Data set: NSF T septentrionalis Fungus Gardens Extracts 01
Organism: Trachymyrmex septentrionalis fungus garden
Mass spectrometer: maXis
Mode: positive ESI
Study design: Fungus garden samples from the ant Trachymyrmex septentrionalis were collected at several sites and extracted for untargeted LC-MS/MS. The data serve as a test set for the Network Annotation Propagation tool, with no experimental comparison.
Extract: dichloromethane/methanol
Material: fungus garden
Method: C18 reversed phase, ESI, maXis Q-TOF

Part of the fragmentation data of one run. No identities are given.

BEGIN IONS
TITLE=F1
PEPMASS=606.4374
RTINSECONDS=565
189.1239 15
191.1294 11
193.1219 14
203.1047 11
205.1277 10
216.1395 15
217.1196 45
235.1341 22
255.2078 10
258.1466 48
259.1513 14
276.1584 100
277.1595 13
311.2001 11
313.2187 16
322.1630 63
323.1621 14
336.1837 70
365.1720 15
386.2029 10
434.2868 49
435.3229 18
436.3062 15
494.3094 13
559.4606 13
587.4332 12
603.5283 11
606.4359 29
END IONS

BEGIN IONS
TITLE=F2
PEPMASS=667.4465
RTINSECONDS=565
228.1363 6
229.1024 6
249.0800 8
257.1022 6
262.2549 17
263.2369 9
280.2602 19
281.2731 6
285.1264 8
286.1046 8
295.1046 9
298.2758 10
301.1261 8
311.1096 22
314.1223 7
329.1124 100
330.1190 7
335.2211 9
357.1096 81
358.1030 17
365.2187 6
389.1352 29
491.3741 6
617.4105 6
650.6115 10
651.6014 7
665.4448 10
665.4953 7
END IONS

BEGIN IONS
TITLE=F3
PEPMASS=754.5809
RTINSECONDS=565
175.1356 19
184.0737 65
193.1933 29
217.1975 23
227.1319 23
245.2242 27
256.2109 23
257.2254 86
258.2283 32
259.2364 24
273.2288 27
274.2511 100
275.2377 67
277.2360 22
287.1197 29
292.2673 32
300.2886 62
304.1552 21
382.3729 20
395.0795 24
432.0969 20
509.3698 21
556.5115 38
711.9480 24
719.5521 20
751.4602 32
751.4932 23
752.5486 24
END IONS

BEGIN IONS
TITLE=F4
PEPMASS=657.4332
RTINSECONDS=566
175.1120 3
215.1805 3
233.2342 4
242.0928 4
245.1452 3
273.1255 4
294.1364 5
308.2723 3
313.0816 14
331.0927 30
331.9905 3
339.1159 7
341.2239 5
367.2976 3
375.3182 3
383.2119 3
391.3040 4
439.3629 3
453.2249 3
457.3789 3
465.3295 4
473.1363 3
515.2482 4
575.3040 3
594.4524 4
654.4674 4
655.4741 6
657.4291 100
END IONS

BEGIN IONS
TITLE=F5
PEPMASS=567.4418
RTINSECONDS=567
192.1239 9
209.1357 8
227.1431 8
227.9908 9
229.1090 9
235.1353 10
235.1697 14
255.1734 9
268.9928 9
281.2906 21
282.2793 100
283.2823 30
299.3057 14
309.3243 17
310.3053 49
311.3111 34
312.3256 10
327.3400 12
328.3341 21
329.1249 8
356.3196 8
378.9028 9
407.3866 9
442.3567 9
447.3242 9
532.4246 9
546.1636 10
565.4760 9
END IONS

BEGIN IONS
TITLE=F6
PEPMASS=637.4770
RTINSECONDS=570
177.0551 72
201.1358 20
205.1330 21
223.1413 73
223.1780 19
224.1418 20
237.1319 20
251.1403 62
264.1093 25
269.1541 86
283.0916 20
311.1562 30
313.2806 30
335.1943 26
353.2071 67
363.2661 25
381.2759 92
393.1188 21
410.6638 25
423.2862 100
441.2963 31
525.3496 30
553.4183 55
594.2404 21
606.3937 20
633.4579 28
635.4651 42
637.4811 41
END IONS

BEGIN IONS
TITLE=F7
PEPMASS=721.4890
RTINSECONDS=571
179.0995 6
189.1635 6
214.1137 6
234.0911 7
278.1624 9
339.0978 6
390.2208 10
420.3013 7
429.3659 7
439.2647 6
453.3312 6
517.3752 6
519.4947 6
532.3936 6
533.3772 16
533.4097 11
551.3774 9
577.5240 9
603.5266 9
659.4431 7
663.4921 15
717.4823 7
718.4478 12
718.5415 6
719.3616 7
719.4759 30
719.5447 10
721.4816 100
END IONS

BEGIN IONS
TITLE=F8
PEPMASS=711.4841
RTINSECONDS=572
177.1638 9
233.2295 11
257.2274 7
259.2433 33
261.1489 5
262.2527 100
263.2529 9
272.2589 16
280.2605 22
296.2097 5
297.2182 10
315.2346 6
325.2170 22
331.2635 7
341.2162 6
343.2249 19
362.2411 7
453.2951 5
504.4790 6
516.4757 20
517.4796 7
518.4930 7
534.4828 11
535.4820 5
549.3946 5
601.4645 13
619.4655 9
665.4791 12
END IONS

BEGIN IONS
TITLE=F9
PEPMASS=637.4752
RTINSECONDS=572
189.1630 21
205.1163 20
223.1461 79
225.0772 31
245.2439 18
251.1425 28
262.1800 18
269.1478 100
273.2164 22
311.1601 30
321.0789 18
335.1964 25
353.2081 55
355.2235 18
363.2828 17
381.2722 65
423.2798 38
441.2932 18
465.3318 95
493.4010 37
525.3490 17
553.4143 30
554.4254 19
577.4565 17
596.2697 18
635.4042 20
635.4482 21
637.4781 44
END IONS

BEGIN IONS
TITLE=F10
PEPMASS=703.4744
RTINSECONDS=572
184.0703 4
212.1034 3
233.1815 3
241.2055 3
278.1926 2
299.0620 3
305.2125 3
334.2049 3
389.1173 3
397.3773 3
411.3772 3
421.2170 9
493.3863 4
494.3922 3
512.3927 3
515.3728 7
516.3733 3
529.3517 2
531.3710 11
532.3694 3
533.3715 3
563.5097 3
576.5015 3
665.4966 3
700.4660 3
701.4560 6
701.4941 6
703.4742 100
END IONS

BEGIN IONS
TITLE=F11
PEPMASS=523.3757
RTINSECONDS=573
241.0658 1
249.0631 1
313.2833 1
445.3384 3
505.3658 100
505.4357 2
506.3648 29
507.3724 6
521.3553 1
523.3752 14
END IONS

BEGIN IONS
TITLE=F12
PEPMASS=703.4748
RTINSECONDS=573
184.0743 3
195.0961 4
201.1622 2
212.1660 3
227.1294 4
229.1402 2
300.3135 2
325.2077 3
339.2892 3
345.1842 3
348.1427 2
367.2392 2
369.3564 3
397.3621 3
399.2421 3
421.2171 9
505.3660 3
515.3710 6
516.3685 4
517.3723 4
531.3657 11
532.3739 3
563.5136 3
575.3666 2
662.4775 3
701.4727 6
701.5076 5
703.4745 100
END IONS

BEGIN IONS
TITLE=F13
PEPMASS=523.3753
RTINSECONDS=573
184.0773 1
250.1491 1
259.2371 2
268.2019 1
304.1906 1
325.1884 1
382.3320 1
406.3668 1
407.3607 1
410.2477 1
419.3459 1
440.3962 1
446.3549 2
461.3531 1
470.3651 1
477.3191 1
489.4827 1
505.3656 100
506.3683 31
507.3676 4
508.3714 2
523.3749 11
END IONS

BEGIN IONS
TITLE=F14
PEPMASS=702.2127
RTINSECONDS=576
223.0648 19
225.0443 21
226.0448 6
266.9971 6
268.9837 4
281.0520 12
285.0102 28
286.0090 9
287.0062 6
299.0612 42
300.0637 9
301.0612 5
303.0213 6
341.0155 16
342.0161 5
355.0696 100
356.0706 29
357.0656 19
358.0685 6
359.0271 49
360.0245 13
361.0279 14
371.0985 11
372.1019 4
373.0810 7
429.0864 15
430.0865 5
563.4968 4
END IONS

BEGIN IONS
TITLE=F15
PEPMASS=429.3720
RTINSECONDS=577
171.1251 15
175.1080 14
177.1612 19
183.1143 15
187.1472 19
195.0754 12
200.1508 17
201.1193 11
201.1538 17
203.1747 12
217.1612 12
219.0882 16
225.1662 34
233.2276 12
243.2121 19
262.2526 14
269.1874 16
285.2215 19
299.2337 15
307.2316 12
341.2878 15
382.3809 17
394.3592 12
411.3234 12
411.3634 58
412.3674 20
426.4565 16
429.3671 100
END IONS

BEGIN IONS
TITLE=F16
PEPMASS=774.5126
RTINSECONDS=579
184.0727 20
261.1255 4
265.2557 4
288.1649 7
290.1646 5
332.1507 5
334.1655 12
375.1100 9
407.1417 4
408.2426 5
433.3046 7
447.2973 5
449.1721 5
493.3859 5
497.1913 6
533.2631 7
663.3891 5
696.4998 4
712.4742 8
713.5035 5
714.4882 27
715.4833 8
716.4865 6
771.5537 5
772.4893 19
772.5773 4
772.6252 6
774.5103 100
END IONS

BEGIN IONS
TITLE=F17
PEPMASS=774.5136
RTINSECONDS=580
184.0748 24
290.2411 4
314.1356 5
318.3162 3
331.2183 3
334.1616 10
352.1739 4
386.2361 3
423.3575 3
441.2736 3
463.1331 3
493.4028 4
517.2775 3
603.3674 3
603.4042 3
658.4362 5
662.3882 5
679.4403 3
712.4734 4
714.4920 20
715.4760 5
715.5099 4
715.5546 3
716.4822 3
771.6007 5
772.4999 6
772.7790 4
774.5115 100
END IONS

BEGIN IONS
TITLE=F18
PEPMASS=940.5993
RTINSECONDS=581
219.1749 2
404.2119 2
415.1770 3
416.1813 4
417.1853 2
471.2421 5
472.2372 6
473.2470 2
487.3851 2
527.3028 2
528.2960 6
529.3145 5
564.2237 2
582.2478 3
583.2428 4
620.3130 2
638.2969 2
639.2986 3
640.4277 2
641.4301 2
676.3594 2
695.3763 2
733.4128 4
734.4217 2
767.5978 2
937.5563 2
938.5953 2
940.5969 100
END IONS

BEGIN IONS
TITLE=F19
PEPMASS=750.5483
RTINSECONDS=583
199.1465 1
227.1293 1
242.1536 1
259.1441 2
306.1669 2
316.1558 1
318.2505 1
323.1255 2
352.1686 1
387.1273 1
423.3213 2
437.1598 1
438.3406 1
467.3701 2
471.2514 1
480.1988 1
493.3845 2
494.3987 1
527.3062 1
577.5211 2
578.5254 1
607.5510 1
635.4379 1
636.4514 1
747.5608 2
748.4971 1
748.5647 2
750.5480 100
END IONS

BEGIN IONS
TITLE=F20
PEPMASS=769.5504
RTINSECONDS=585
184.0754 48
195.0033 18
215.0956 14
250.2071 15
260.1647 20
270.2655 20
288.1578 24
298.1826 19
306.1682 16
316.1498 15
334.1634 100
335.1641 29
348.1435 14
352.1742 28
369.2877 16
421.2481 20
427.3106 14
430.2964 28
442.3006 15
467.3705 15
468.3771 16
491.3734 17
493.3969 22
537.4355 14
605.3970 20
710.5083 23
767.5120 25
769.5397 51
END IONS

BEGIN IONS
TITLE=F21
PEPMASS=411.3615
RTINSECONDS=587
175.1104 11
189.1658 15
199.1469 35
213.1640 16
227.1750 5
231.1718 19
239.1873 15
243.1658 11
246.1395 23
271.2149 14
283.2402 10
290.2926 10
304.2892 10
313.2824 10
334.3106 17
336.2995 13
339.2087 12
351.3665 21
353.3203 36
364.3592 9
371.3265 12
393.3546 13
394.3375 18
396.3608 20
409.3282 13
409.4038 17
411.3653 100
END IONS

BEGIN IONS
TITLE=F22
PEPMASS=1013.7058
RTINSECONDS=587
177.1602 11
257.2267 22
259.2480 10
269.2272 26
281.2227 10
303.2311 67
325.2165 11
343.2238 12
477.3750 29
478.3741 13
513.4443 26
559.4498 100
560.4553 54
561.4569 13
583.3962 10
601.4556 10
605.4554 50
606.4545 16
619.4748 34
620.4748 11
647.4629 38
648.4693 12
665.4739 77
666.4834 30
667.4868 14
921.6955 17
922.7109 10
967.7023 13
END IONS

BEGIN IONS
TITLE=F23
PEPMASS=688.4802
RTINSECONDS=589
189.1584 12
200.1428 11
205.1768 15
208.1384 11
222.1924 11
227.1737 12
251.0887 12
259.1635 11
277.2193 20
308.1464 14
349.3411 16
391.2968 17
432.2451 14
516.3318 20
573.5049 15
575.3403 18
575.4453 11
575.5317 13
576.3431 13
598.2203 13
626.4313 40
628.4518 40
629.3729 11
629.4722 17
685.4928 40
685.5464 12
686.4700 38
688.4758 100
END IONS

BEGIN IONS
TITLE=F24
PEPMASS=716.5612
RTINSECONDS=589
189.1668 22
198.0845 17
208.2013 24
209.2090 21
211.2105 22
228.2452 25
254.2550 17
264.2679 100
265.2743 30
270.0832 18
275.0647 17
295.2117 17
299.2896 17
343.0853 32
345.2039 21
360.9934 17
375.3348 22
391.2809 22
407.1471 55
439.1691 35
441.1310 23
477.3112 17
493.3897 21
497.3746 27
518.4928 31
536.5076 32
575.5029 20
714.5350 20
END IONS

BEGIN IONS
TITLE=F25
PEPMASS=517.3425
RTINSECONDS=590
182.1676 3
195.1367 3
199.0658 4
207.2084 4
233.1516 3
235.0904 2
250.0691 3
251.0453 47
251.0904 6
252.0447 3
259.1609 3
307.1096 75
308.1124 18
347.2965 2
357.1629 3
363.1692 100
364.1697 10
381.1768 3
387.0962 2
389.3462 3
419.2187 2
420.4270 3
440.3813 3
484.3690 3
485.4508 3
514.4410 5
514.5049 3
515.3643 7
END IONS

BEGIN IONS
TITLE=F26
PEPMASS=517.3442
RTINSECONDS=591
181.0473 4
188.0696 4
204.2326 4
215.1795 4
224.2416 4
235.1286 4
251.0468 17
254.1828 4
259.0624 4
269.0598 5
307.1073 57
308.1148 7
308.1685 4
323.3130 5
361.1307 4
363.1704 100
364.1739 10
381.1520 5
407.2407 9
408.2295 4
419.2304 11
420.2366 5
457.4011 6
472.2846 4
500.4753 4
503.4515 4
514.4456 6
515.3713 9
END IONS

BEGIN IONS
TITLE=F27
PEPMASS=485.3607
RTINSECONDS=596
171.1009 15
176.0769 18
185.1066 16
201.0987 17
211.1460 12
215.1750 24
217.0449 58
227.1734 13
232.2159 10
266.2059 11
285.2209 11
285.2543 11
287.2484 12
288.2351 11
323.2975 13
384.3081 13
385.3112 13
390.3188 11
393.3986 13
405.3477 12
423.3571 15
447.3745 12
451.4167 13
452.3466 11
453.3838 10
467.4124 10
483.3861 12
485.3559 100
END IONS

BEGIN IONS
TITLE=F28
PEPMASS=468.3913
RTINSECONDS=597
187.1492 40
189.1665 100
190.1673 33
191.1773 23
201.0590 19
201.1670 60
203.1764 67
213.1616 21
217.1969 33
218.1998 18
229.1930 35
243.2084 51
245.2241 31
258.2261 16
269.2281 53
271.2403 34
283.2398 18
297.2492 67
311.2709 33
317.2890 16
339.3162 21
356.1041 17
365.3279 21
383.1846 17
391.3392 16
406.3284 17
407.3703 40
408.3643 38
END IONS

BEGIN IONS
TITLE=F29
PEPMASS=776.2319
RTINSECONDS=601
223.0641 24
225.0434 11
227.0223 5
266.9991 5
281.0518 13
285.0099 16
286.0077 5
297.0834 4
299.0609 51
300.0612 13
301.0596 9
341.0184 12
342.0180 4
343.0129 5
355.0700 100
356.0712 25
357.0684 16
358.0669 4
359.0282 41
360.0287 8
361.0271 9
371.1036 11
372.0971 4
373.0800 12
415.0325 8
429.0881 20
430.0861 8
431.0885 6
END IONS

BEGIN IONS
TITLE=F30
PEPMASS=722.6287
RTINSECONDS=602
183.1194 8
189.1346 10
245.2252 7
257.1593 9
277.2328 7
282.2755 7
284.2967 7
321.1335 17
331.1753 10
379.2928 7
391.1175 7
395.3660 7
406.3045 8
417.3571 7
437.2544 8
440.3033 7
443.3429 11
511.4128 7
540.5134 9
551.4509 7
569.3414 7
599.4601 8
607.3624 7
700.6050 7
705.5626 7
719.4756 10
720.4725 14
722.6310 100
END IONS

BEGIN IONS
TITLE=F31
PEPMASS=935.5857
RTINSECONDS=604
263.2415 5
339.2820 6
565.2364 7
565.2866 5
566.2510 15
567.2509 5
579.2782 6
601.5260 5
602.5157 6
603.5317 5
603.5566 6
607.2590 6
617.5248 6
639.2776 100
640.2834 27
641.2884 16
653.2603 13
654.2658 9
655.2866 5
656.2851 13
657.2929 50
658.2905 24
659.2933 7
917.5831 9
918.5610 9
933.5483 9
933.5966 7
935.5891 21
END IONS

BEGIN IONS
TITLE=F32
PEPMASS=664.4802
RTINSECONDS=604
167.0783 8
188.1446 7
191.1826 7
266.1653 8
273.1840 6
278.1385 7
325.1489 7
334.1936 8
380.2056 21
385.1427 7
424.4561 7
440.2282 15
448.3192 9
462.4989 8
492.3354 18
507.3613 7
510.3718 13
530.4157 7
548.3870 7
550.3627 9
552.3511 93
553.3606 28
555.3658 7
661.9313 9
662.4545 7
662.5173 16
662.6124 7
664.4749 100
END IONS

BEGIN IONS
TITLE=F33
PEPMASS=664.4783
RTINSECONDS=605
216.1434 14
227.2027 14
234.1500 15
249.1548 14
253.1404 14
260.1327 16
262.1389 22
283.0990 14
291.2030 15
304.1263 14
324.1516 14
352.2744 13
380.1942 19
380.2308 33
405.1746 15
411.3510 21
437.3412 13
492.3248 13
510.3603 15
513.3599 13
552.3544 93
555.5760 17
604.0721 15
631.4769 14
661.4886 20
662.4926 19
662.5425 15
664.4829 100
END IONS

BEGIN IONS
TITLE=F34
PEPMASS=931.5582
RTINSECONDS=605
227.1296 9
552.3311 9
565.2470 87
566.2504 79
567.2438 13
579.2465 10
583.4010 8
593.2324 14
601.5182 18
601.5724 12
603.5391 11
615.5169 8
621.2303 19
621.2841 14
639.2800 100
640.2861 26
653.2670 65
654.2698 30
655.2662 14
656.2800 26
657.2879 33
844.5472 9
917.5610 20
918.5762 12
928.6936 11
929.6615 9
929.7482 9
931.5608 25
END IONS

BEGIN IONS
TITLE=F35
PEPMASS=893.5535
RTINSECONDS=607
213.1067 2
217.1069 2
336.2152 2
360.1844 3
404.1723 3
406.1813 3
519.2018 2
538.2233 2
539.2404 100
539.3374 2
540.2460 35
541.2432 6
551.2390 2
563.2267 2
583.2421 5
611.2687 3
614.2485 5
615.2606 27
616.2651 13
617.2533 5
634.5172 2
767.5316 2
812.5000 2
889.5475 4
890.5663 2
890.6180 2
891.6011 2
893.5490 15
END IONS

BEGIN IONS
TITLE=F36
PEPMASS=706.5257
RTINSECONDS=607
181.1208 10
225.1581 9
231.1844 15
237.1598 9
237.2186 14
239.1826 9
267.2572 15
284.2891 16
302.2923 9
316.1108 9
334.1332 11
400.0836 11
407.2857 11
418.2629 15
423.2888 9
423.3826 9
436.2688 22
438.2884 11
482.2812 19
504.4064 14
517.4388 9
550.3932 9
594.4001 64
595.4047 20
596.4035 16
631.4539 9
704.4756 24
706.5223 100
END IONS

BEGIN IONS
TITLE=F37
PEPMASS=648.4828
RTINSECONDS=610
177.0870 22
190.1217 28
199.1131 18
226.1200 25
227.0988 20
235.1068 17
235.1288 18
242.1210 24
245.1264 22
265.1794 21
280.2636 24
286.1461 99
304.1518 54
322.1653 25
322.1826 25
337.2339 33
338.1111 17
350.1618 26
360.2210 34
378.2263 100
379.2240 23
406.2224 23
462.2808 17
490.2329 17
491.3483 31
551.4296 17
646.4664 20
648.4841 40
END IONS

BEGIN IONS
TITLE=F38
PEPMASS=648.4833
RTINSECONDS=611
190.1229 16
193.1199 16
227.1092 10
236.1445 15
240.1454 9
245.1173 19
263.1196 17
263.1457 10
265.1747 10
266.1760 14
268.1393 9
286.1437 73
287.1473 22
304.1547 19
305.1584 14
311.2004 10
322.1714 18
323.1680 10
332.2192 27
337.2348 12
360.2167 26
378.2261 100
379.2251 16
406.2228 16
407.2280 14
490.3545 13
508.3026 10
648.4805 11
END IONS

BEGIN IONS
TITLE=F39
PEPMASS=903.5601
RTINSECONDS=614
206.1201 15
233.2356 16
315.2031 14
347.1819 16
433.2430 16
520.2415 17
533.2556 47
556.7439 15
563.2233 26
565.2322 15
577.5276 16
593.2695 100
605.4890 15
606.2586 24
608.2617 19
623.2480 81
624.2523 41
625.2966 44
626.2653 28
655.4080 14
826.5413 18
833.6722 15
870.5568 15
883.5397 16
884.5388 15
885.5617 40
886.5500 15
901.5436 53
END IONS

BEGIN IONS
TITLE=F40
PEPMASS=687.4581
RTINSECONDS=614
170.9991 13
223.2051 15
227.1384 18
243.0842 27
247.1021 13
265.2508 13
267.0782 13
277.2270 17
295.0663 29
313.0804 94
317.1144 100
318.1277 15
330.1301 22
338.3439 20
345.1045 85
346.1057 53
349.1291 13
359.1286 21
377.1283 16
378.3158 15
401.3774 14
409.1543 48
409.2752 20
411.3647 26
487.4131 15
668.6013 16
684.4609 16
684.6721 23
END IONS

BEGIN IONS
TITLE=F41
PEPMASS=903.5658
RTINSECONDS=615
433.2321 7
519.2318 7
533.2609 20
534.2642 19
555.3616 7
555.4436 7
561.2549 7
575.4984 15
585.2848 7
592.2818 9
593.2738 35
594.2650 26
595.2586 7
595.2934 7
605.2373 9
606.2401 9
607.2636 10
623.2485 47
624.2532 11
625.2801 20
626.2886 20
883.5389 15
885.5502 34
886.5526 11
899.6805 7
901.5527 34
901.6158 10
903.5759 100
END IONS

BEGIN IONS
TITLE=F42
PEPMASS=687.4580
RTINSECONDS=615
169.0903 11
227.1359 14
233.1949 12
241.1977 11
243.1015 13
247.1435 11
257.0925 19
267.1192 16
313.0772 14
317.1140 100
317.1734 12
318.1118 26
326.3161 12
327.0952 12
345.1069 83
346.1120 18
377.1317 68
378.1427 29
405.2592 11
409.1638 18
409.4875 13
448.3312 11
573.3569 12
575.4999 15
589.4879 15
606.4900 11
658.5803 12
685.4818 12
END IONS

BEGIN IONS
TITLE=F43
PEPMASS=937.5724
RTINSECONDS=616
333.1943 16
343.1684 17
345.1418 16
399.1025 20
490.3636 17
504.2582 18
549.2967 16
552.2278 17
564.2093 18
599.2438 21
601.5168 23
602.5210 21
603.5304 100
607.2560 27
617.5084 18
632.4766 17
636.2530 25
640.2793 37
654.2784 16
656.2884 20
660.2776 24
662.2982 20
917.5523 18
921.6553 17
933.5475 17
934.5682 18
935.5463 31
937.5602 53
END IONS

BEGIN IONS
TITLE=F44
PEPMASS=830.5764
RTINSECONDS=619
176.1570 3
203.1402 3
215.1065 3
243.1642 3
251.1284 4
251.1620 3
277.2227 3
295.1155 3
296.1255 3
297.1341 7
334.1623 7
352.1778 5
353.1745 3
409.3698 3
467.3944 3
563.3861 3
593.2802 3
594.2947 3
658.4290 3
710.5311 3
770.5487 13
771.5534 7
774.4991 3
797.5243 3
826.6025 4
828.5570 9
828.6066 8
830.5737 100
END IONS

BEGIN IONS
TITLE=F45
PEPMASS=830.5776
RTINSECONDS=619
184.1354 3
215.1296 2
243.1619 2
288.1599 3
297.1364 3
298.1337 2
299.0814 2
306.1725 2
307.1697 2
316.1558 3
334.1664 6
335.1671 6
352.1774 8
354.1803 3
375.1524 2
379.3231 2
401.1333 2
427.3465 3
469.2882 2
593.2710 4
719.4507 2
743.4770 2
768.5334 2
770.5527 14
771.5559 10
772.5574 5
828.5499 4
830.5764 100
END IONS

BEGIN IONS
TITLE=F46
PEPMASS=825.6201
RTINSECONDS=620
215.1258 5
243.1589 5
250.1353 4
260.1627 4
270.1568 6
288.1697 4
289.1645 6
306.1682 28
307.1935 6
314.1435 8
332.1439 9
334.1621 100
335.1711 20
336.1707 8
352.1746 57
353.1891 19
389.2050 4
465.2987 6
465.3821 4
483.3086 5
527.4409 5
596.9553 5
619.5115 5
770.5457 6
821.5563 8
822.5679 6
823.0403 4
823.5624 7
END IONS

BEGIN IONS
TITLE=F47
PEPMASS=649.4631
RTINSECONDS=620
177.0544 6
203.1487 7
203.1795 7
213.0778 11
214.1398 6
240.1309 6
261.2397 7
279.2357 6
294.1352 7
304.1588 7
308.3007 7
337.2658 9
350.1518 7
353.2674 6
378.3164 7
424.2553 8
425.3722 6
477.3141 6
478.3186 7
490.2245 7
535.3332 12
537.3518 15
538.3458 6
587.4294 6
589.4555 6
647.4454 37
647.5230 7
649.4651 100
END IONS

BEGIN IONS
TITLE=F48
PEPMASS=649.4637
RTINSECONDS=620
179.1743 7
195.0587 9
195.1093 11
213.0723 25
229.0694 6
266.2104 7
277.1303 6
277.1745 6
279.2339 6
392.3428 7
406.3521 9
423.1952 8
425.2163 6
426.2208 8
466.4008 6
477.3111 10
533.3581 7
535.3110 20
535.3521 10
537.3398 37
538.3345 8
589.4431 10
590.4446 10
611.3691 6
616.4952 6
646.4880 7
647.4486 42
649.4656 100
END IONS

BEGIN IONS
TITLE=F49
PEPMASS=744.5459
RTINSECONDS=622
197.1540 7
203.1819 4
208.2071 9
251.0965 14
253.1062 7
264.2654 9
270.2894 4
273.1375 4
290.1166 4
309.1552 8
312.2607 4
313.2263 4
323.2167 5
371.2432 5
383.2618 4
397.3868 4
411.3801 5
412.3633 5
491.3676 9
493.3882 4
564.5302 4
632.4195 8
684.5231 12
685.5242 8
688.5320 5
742.5287 13
742.5856 4
744.5402 100
END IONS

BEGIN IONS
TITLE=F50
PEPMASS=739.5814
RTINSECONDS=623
185.1335 3
217.1373 4
234.1479 9
242.1118 5
244.1332 11
251.0917 6
262.1391 4
272.1299 6
280.2531 3
288.1203 4
290.1376 11
291.1426 4
306.1311 13
306.1697 4
307.1361 8
308.1494 100
309.1537 30
310.1520 8
324.1502 7
411.3620 4
423.3539 4
438.2837 4
474.3954 4
551.5416 3
599.5058 6
600.4995 6
737.5331 4
737.6026 5
END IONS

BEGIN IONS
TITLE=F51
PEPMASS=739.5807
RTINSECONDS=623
216.1364 3
234.1518 10
244.1361 5
262.1409 9
269.1010 4
272.1291 6
273.1289 2
279.1423 3
280.1566 8
288.1300 7
289.1247 3
289.1960 2
290.1423 22
291.1470 4
306.1345 9
307.1350 5
307.2325 3
308.1508 100
309.1574 16
310.1585 3
324.1468 2
325.1337 2
572.3813 3
599.5052 5
630.3910 4
720.5684 3
736.6115 4
737.6102 3
END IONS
